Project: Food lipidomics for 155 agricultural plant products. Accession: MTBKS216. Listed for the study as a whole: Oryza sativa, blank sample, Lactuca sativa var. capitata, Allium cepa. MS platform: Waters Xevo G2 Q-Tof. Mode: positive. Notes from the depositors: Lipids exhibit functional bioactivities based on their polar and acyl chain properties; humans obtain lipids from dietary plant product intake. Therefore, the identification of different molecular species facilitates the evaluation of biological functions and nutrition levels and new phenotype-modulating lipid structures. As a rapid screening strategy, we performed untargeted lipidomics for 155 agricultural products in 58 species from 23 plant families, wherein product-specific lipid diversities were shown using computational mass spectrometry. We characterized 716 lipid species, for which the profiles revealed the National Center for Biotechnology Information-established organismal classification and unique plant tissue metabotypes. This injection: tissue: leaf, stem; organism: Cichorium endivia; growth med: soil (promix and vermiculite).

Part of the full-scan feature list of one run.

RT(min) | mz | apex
8.90 | 392.287 | 3.5e2
8.90 | 241.203 | 3.4e2
8.90 | 395.367 | 8.9e2
8.90 | 169.131 | 5.5e2
8.90 | 111.093 | 4.1e2
8.90 | 792.737 | 3.1e2
8.90 | 836.745 | 3.1e2
8.91 | 1449.038 | 4.2e2
8.91 | 791.756 | 9.2e2
8.91 | 784.555 | 3.5e2
8.91 | 881.622 | 3.1e2
8.92 | 617.616 | 1.3e3
8.92 | 391.284 | 1.1e3
8.92 | 190.958 | 8.1e2
8.92 | 756.561 | 5.0e2
8.92 | 680.633 | 3.9e2
8.92 | 872.581 | 1.2e3
8.92 | 617.628 | 1.0e3
8.92 | 758.576 | 5.7e2
8.92 | 713.506 | 4.5e2
8.92 | 575.502 | 4.4e2
8.92 | 207.160 | 3.9e2
8.92 | 128.109 | 3.7e2
8.92 | 129.098 | 3.2e2
8.92 | 199.173 | 2.9e2
8.93 | 881.747 | 4.0e2
8.93 | 693.632 | 3.5e2
8.94 | 695.462 | 7.6e2
8.94 | 704.637 | 5.7e2
8.94 | 688.487 | 5.4e2
8.94 | 1000.904 | 3.0e2
8.94 | 410.394 | 6.9e2
8.94 | 838.788 | 6.6e2
8.94 | 918.835 | 4.5e2
8.94 | 756.538 | 4.4e2
8.94 | 805.777 | 5.9e2
8.94 | 167.034 | 4.7e2
8.94 | 891.059 | 3.5e2
8.94 | 905.830 | 3.5e2
8.95 | 170.131 | 9.0e2
8.95 | 918.871 | 4.6e2
8.95 | 830.722 | 3.6e2
8.95 | 1448.043 | 4.3e2
8.96 | 890.052 | 9.2e2
8.96 | 715.516 | 6.3e2
8.96 | 1405.041 | 3.5e2
8.96 | 943.854 | 6.0e2
8.96 | 715.497 | 5.2e2
8.97 | 944.861 | 7.0e2
8.97 | 893.541 | 6.7e2
8.97 | 676.612 | 3.0e2
8.97 | 531.507 | 4.6e2
8.97 | 716.533 | 4.3e2
8.97 | 946.874 | 3.7e2
8.97 | 717.439 | 3.3e2
8.97 | 170.126 | 1.0e3
8.97 | 889.543 | 8.5e2
8.97 | 893.554 | 5.8e2
8.97 | 696.473 | 5.0e2
8.97 | 1448.062 | 4.0e2
8.98 | 805.786 | 8.6e2
8.98 | 139.121 | 4.0e2
8.98 | 878.794 | 3.7e2
8.98 | 575.512 | 5.9e2
8.98 | 846.819 | 5.1e2
8.98 | 279.162 | 4.9e2
8.98 | 840.741 | 4.7e2
8.98 | 635.667 | 4.6e2
8.98 | 713.484 | 3.3e2
8.99 | 719.463 | 4.5e2
8.99 | 929.810 | 3.4e2
8.99 | 877.786 | 3.3e2
8.99 | 712.492 | 9.5e2
8.99 | 760.584 | 4.4e2
8.99 | 829.715 | 3.6e2
8.99 | 463.441 | 3.5e2
8.99 | 171.149 | 3.2e2
8.99 | 905.822 | 3.0e2
9.00 | 791.751 | 1.1e3
9.00 | 838.760 | 7.2e2
9.00 | 151.123 | 3.6e2
9.00 | 840.766 | 7.7e2
9.00 | 1450.089 | 5.5e2
9.00 | 733.668 | 4.5e2
9.00 | 830.807 | 4.5e2
9.01 | 537.441 | 7.0e2
9.01 | 904.840 | 6.8e2
9.01 | 275.275 | 6.7e2
9.01 | 149.020 | 4.4e2
9.01 | 782.565 | 4.3e2
9.01 | 392.289 | 3.6e2
9.01 | 694.634 | 7.8e2
9.01 | 881.622 | 6.9e2
9.01 | 795.713 | 4.7e2
9.01 | 873.573 | 4.5e2
9.01 | 114.090 | 4.0e2
9.01 | 170.130 | 8.8e2
9.01 | 881.607 | 7.2e2
9.01 | 833.780 | 5.5e2
9.01 | 1449.046 | 4.8e2
9.01 | 756.547 | 4.7e2
9.01 | 845.816 | 4.1e2
9.01 | 792.768 | 3.5e2
9.02 | 804.771 | 1.1e3
9.02 | 846.803 | 4.3e2
9.02 | 879.620 | 9.7e2
9.02 | 562.535 | 6.6e2
9.02 | 1034.840 | 4.9e2
9.03 | 694.646 | 9.5e2
9.03 | 188.958 | 8.4e2
9.03 | 327.304 | 6.2e2
9.03 | 688.496 | 4.8e2
9.03 | 947.847 | 3.6e2
9.03 | 734.682 | 5.8e2
9.03 | 691.513 | 5.3e2
9.03 | 392.280 | 4.4e2
9.03 | 707.650 | 3.6e2
9.03 | 929.828 | 3.2e2
9.03 | 840.767 | 3.0e2
9.04 | 409.388 | 1.2e3
9.04 | 147.931 | 1.1e3
9.04 | 716.522 | 5.1e2
9.04 | 880.623 | 4.3e2
9.04 | 944.872 | 3.8e2
9.04 | 864.814 | 3.2e2
9.04 | 1032.814 | 9.5e2
9.04 | 167.035 | 4.4e2
9.04 | 780.545 | 3.4e2
9.04 | 818.779 | 3.3e2
9.04 | 892.531 | 3.0e2
9.05 | 169.135 | 5.3e2
9.05 | 879.636 | 3.6e2
9.05 | 575.507 | 3.4e2
9.05 | 169.131 | 6.4e2
9.05 | 706.651 | 6.3e2
9.05 | 758.568 | 6.0e2
9.05 | 763.755 | 3.1e2
9.05 | 832.773 | 1.1e3
9.05 | 147.935 | 6.1e2
9.05 | 719.454 | 5.2e2
9.05 | 994.862 | 3.9e2
9.06 | 409.383 | 1.3e3
9.06 | 1023.893 | 1.1e3
9.06 | 712.512 | 4.7e2
9.06 | 873.588 | 3.6e2
9.06 | 149.927 | 9.3e2
9.06 | 1250.105 | 5.4e2
9.06 | 881.606 | 4.4e2
9.06 | 410.394 | 3.9e2
9.06 | 695.448 | 3.5e2
9.07 | 690.503 | 1.2e3
9.07 | 790.757 | 7.9e2
9.07 | 1033.854 | 3.6e2
9.07 | 695.472 | 3.4e2
9.07 | 714.523 | 9.5e2
9.07 | 188.954 | 6.7e2
9.07 | 279.155 | 3.0e2
9.08 | 715.513 | 6.8e2
9.08 | 892.541 | 4.6e2
9.08 | 873.577 | 4.5e2
9.08 | 1465.035 | 4.5e2
9.08 | 128.111 | 4.0e2
9.08 | 671.458 | 3.5e2
9.08 | 784.584 | 3.2e2
9.09 | 871.598 | 9.2e2
9.09 | 183.149 | 3.9e2
9.09 | 713.471 | 3.5e2
9.09 | 391.280 | 1.4e3
9.09 | 1022.897 | 9.0e2
9.09 | 149.024 | 7.4e2
9.09 | 1032.819 | 7.1e2
9.09 | 241.199 | 4.4e2
9.09 | 445.370 | 3.4e2
9.09 | 398.381 | 4.4e2
9.09 | 167.032 | 3.6e2
9.09 | 129.105 | 3.3e2
9.10 | 893.532 | 6.7e2
9.10 | 190.958 | 8.0e2
9.11 | 714.507 | 1.3e3
9.11 | 537.453 | 4.5e2
9.11 | 758.546 | 3.3e2
9.12 | 695.461 | 4.9e2
9.12 | 661.667 | 1.2e3
9.12 | 147.931 | 8.7e2
9.12 | 392.287 | 5.0e2
9.13 | 928.830 | 1.2e3
9.13 | 391.290 | 8.1e2
9.13 | 170.130 | 1.2e3
9.13 | 928.847 | 1.0e3
9.13 | 758.571 | 5.6e2
9.13 | 1352.375 | 5.4e2
9.13 | 576.506 | 3.9e2
9.13 | 716.516 | 3.8e2
9.14 | 111.090 | 3.9e2
9.14 | 719.450 | 3.6e2
9.14 | 971.877 | 3.9e2
9.15 | 893.542 | 7.2e2
9.15 | 790.756 | 4.4e2
9.15 | 391.273 | 4.6e2
9.15 | 691.498 | 3.7e2
9.16 | 149.931 | 1.1e3
9.16 | 1005.856 | 3.5e2
9.16 | 111.095 | 3.2e2
9.16 | 828.792 | 8.1e2
9.16 | 849.774 | 8.1e2
9.16 | 1021.897 | 5.7e2
9.16 | 661.676 | 4.8e2
9.16 | 338.343 | 4.1e2
9.16 | 575.507 | 3.1e2
9.16 | 410.390 | 3.0e2
9.16 | 879.559 | 3.0e2
9.16 | 829.782 | 7.7e2
9.16 | 279.162 | 4.4e2
9.16 | 697.481 | 4.2e2
9.16 | 1049.928 | 3.5e2
9.17 | 829.715 | 7.9e2
9.17 | 894.548 | 6.8e2
9.17 | 995.872 | 5.5e2
9.17 | 241.206 | 5.2e2
9.17 | 869.676 | 4.0e2
9.17 | 981.865 | 3.2e2
9.17 | 690.503 | 1.2e3
9.17 | 1352.393 | 4.3e2
9.17 | 1048.901 | 4.2e2
9.17 | 1068.755 | 4.1e2
9.18 | 537.439 | 7.8e2
9.18 | 1069.743 | 7.4e2
9.18 | 784.582 | 3.2e2
9.18 | 1021.916 | 1.3e3
9.18 | 536.438 | 1.2e3
9.18 | 790.739 | 6.6e2
9.18 | 964.832 | 4.0e2
9.18 | 873.578 | 3.5e2
9.18 | 129.100 | 3.4e2
9.18 | 1006.905 | 3.0e2
9.19 | 715.510 | 5.4e2
9.19 | 890.784 | 4.8e2
9.19 | 891.800 | 4.5e2
9.19 | 918.799 | 3.7e2
9.19 | 879.054 | 3.4e2
9.19 | 111.091 | 3.4e2
9.20 | 1070.743 | 3.9e2
9.21 | 1083.738 | 8.0e2
9.21 | 716.509 | 4.8e2
9.21 | 1351.377 | 3.8e2
9.21 | 680.639 | 3.7e2
9.22 | 169.134 | 7.1e2
9.22 | 1062.896 | 4.4e2
9.23 | 890.795 | 7.8e2
9.23 | 998.792 | 6.6e2
9.23 | 1109.937 | 4.9e2
9.23 | 118.089 | 4.7e2
9.23 | 717.454 | 3.7e2
9.24 | 872.571 | 1.0e3
9.24 | 170.128 | 8.6e2
9.24 | 149.025 | 7.4e2
9.24 | 1013.753 | 4.7e2
9.24 | 876.783 | 3.2e2
9.25 | 1083.723 | 1.4e3
9.25 | 1081.704 | 9.4e2
9.25 | 1063.902 | 5.5e2
9.25 | 1006.876 | 5.3e2
9.25 | 1131.000 | 5.1e2
9.25 | 852.805 | 3.4e2
9.26 | 1082.735 | 7.2e2
9.26 | 997.799 | 6.5e2
9.26 | 891.816 | 4.1e2
9.26 | 873.612 | 4.0e2
9.26 | 890.060 | 3.4e2
9.26 | 828.674 | 3.2e2
9.27 | 748.612 | 1.1e3
9.27 | 147.934 | 9.0e2
9.27 | 878.820 | 5.8e2
9.28 | 692.636 | 9.1e2
9.28 | 395.360 | 6.6e2
9.28 | 893.547 | 6.5e2
9.28 | 954.852 | 3.4e2
9.28 | 869.689 | 3.0e2
9.30 | 690.506 | 1.5e3
9.30 | 829.709 | 1.4e3
9.30 | 712.494 | 1.2e3
9.30 | 693.637 | 8.2e2
9.30 | 167.036 | 3.4e2
9.30 | 713.487 | 3.1e2
9.30 | 889.784 | 3.1e2
9.31 | 129.102 | 6.4e2
9.31 | 1018.861 | 5.3e2
9.31 | 842.774 | 5.1e2
9.31 | 834.718 | 4.1e2
9.31 | 697.469 | 3.4e2
9.32 | 714.505 | 1.4e3
9.32 | 432.370 | 8.5e2
9.32 | 716.519 | 6.6e2
9.32 | 636.670 | 5.9e2
9.32 | 695.463 | 5.9e2
9.32 | 1433.064 | 5.4e2
9.32 | 673.486 | 4.3e2
9.34 | 688.494 | 9.2e2
9.34 | 1330.256 | 8.8e2
9.34 | 149.026 | 6.3e2
9.34 | 715.522 | 5.4e2
9.36 | 1347.273 | 9.8e2
9.36 | 690.533 | 5.6e2
9.36 | 1036.862 | 5.1e2
9.36 | 576.513 | 4.7e2
9.37 | 778.758 | 4.2e2
9.37 | 1330.208 | 3.8e2
9.38 | 188.960 | 8.4e2
9.38 | 894.528 | 3.3e2
9.38 | 861.823 | 3.0e2
9.39 | 682.651 | 1.3e3
9.39 | 411.390 | 7.7e2
9.39 | 859.789 | 5.5e2
9.39 | 780.541 | 3.2e2
9.39 | 904.836 | 1.1e3
9.39 | 758.554 | 4.4e2
9.39 | 562.529 | 4.0e2
9.39 | 833.714 | 3.6e2
9.39 | 537.449 | 3.6e2
9.39 | 829.693 | 3.6e2
9.39 | 872.583 | 1.2e3
9.39 | 1331.256 | 9.6e2
9.39 | 715.500 | 7.9e2
9.39 | 683.647 | 7.7e2
9.39 | 259.242 | 4.4e2
9.39 | 1332.289 | 3.8e2
9.39 | 823.734 | 3.6e2
9.40 | 1331.231 | 5.4e2
9.40 | 279.157 | 4.4e2
9.40 | 723.687 | 3.1e2
9.40 | 710.469 | 3.0e2
9.40 | 845.787 | 3.0e2
9.40 | 905.831 | 7.0e2
9.40 | 695.465 | 5.0e2
9.40 | 392.279 | 4.4e2
9.40 | 717.529 | 3.8e2
9.40 | 537.438 | 3.8e2
9.40 | 167.034 | 2.9e2
9.41 | 1348.283 | 9.5e2
9.41 | 1347.291 | 5.1e2
9.41 | 199.167 | 4.0e2
9.41 | 673.476 | 3.0e2
9.41 | 111.093 | 6.9e2
9.41 | 873.573 | 3.2e2
9.42 | 1359.265 | 7.4e2
9.42 | 1330.236 | 7.0e2
9.42 | 696.637 | 6.7e2
9.42 | 1034.855 | 3.9e2
9.42 | 392.292 | 3.3e2
9.43 | 688.473 | 4.7e2
9.43 | 782.574 | 3.9e2
9.43 | 819.788 | 1.6e3
9.43 | 398.387 | 8.2e2
9.43 | 1477.056 | 3.3e2
9.43 | 427.369 | 3.1e2
9.43 | 993.860 | 1.4e3
9.43 | 149.932 | 8.5e2
9.43 | 736.686 | 3.6e2
9.44 | 682.646 | 8.7e2
9.44 | 1007.881 | 6.0e2
9.44 | 1477.105 | 4.9e2
9.44 | 695.445 | 4.0e2
9.44 | 338.346 | 3.8e2
9.44 | 724.684 | 3.5e2
9.44 | 1348.232 | 3.0e2
9.44 | 391.283 | 1.4e3
9.44 | 673.490 | 4.2e2
9.44 | 932.854 | 3.5e2
9.45 | 691.509 | 6.8e2
9.45 | 1476.078 | 5.7e2
9.45 | 709.669 | 5.6e2
9.45 | 930.837 | 4.9e2
9.45 | 710.482 | 3.0e2
9.45 | 697.470 | 2.9e2
9.46 | 931.856 | 8.6e2
9.46 | 575.500 | 7.9e2
9.46 | 713.484 | 3.6e2
9.46 | 537.436 | 3.3e2
9.46 | 719.460 | 3.2e2
9.46 | 718.545 | 2.9e2
9.46 | 645.653 | 4.8e2
9.46 | 167.036 | 3.1e2
9.47 | 147.932 | 8.4e2
9.47 | 860.832 | 4.9e2
9.47 | 392.288 | 4.3e2
9.47 | 756.559 | 3.2e2
9.47 | 125.108 | 3.0e2
9.47 | 715.494 | 1.0e3
9.47 | 663.695 | 9.6e2
9.47 | 1476.097 | 5.0e2
9.47 | 207.159 | 4.4e2
9.47 | 873.591 | 3.6e2
9.47 | 1033.914 | 3.0e2
9.48 | 190.956 | 5.6e2
9.48 | 683.645 | 3.4e2
9.48 | 993.849 | 9.1e2
9.48 | 830.804 | 6.3e2
9.48 | 782.566 | 4.0e2
9.48 | 575.510 | 3.9e2
9.49 | 930.853 | 1.3e3
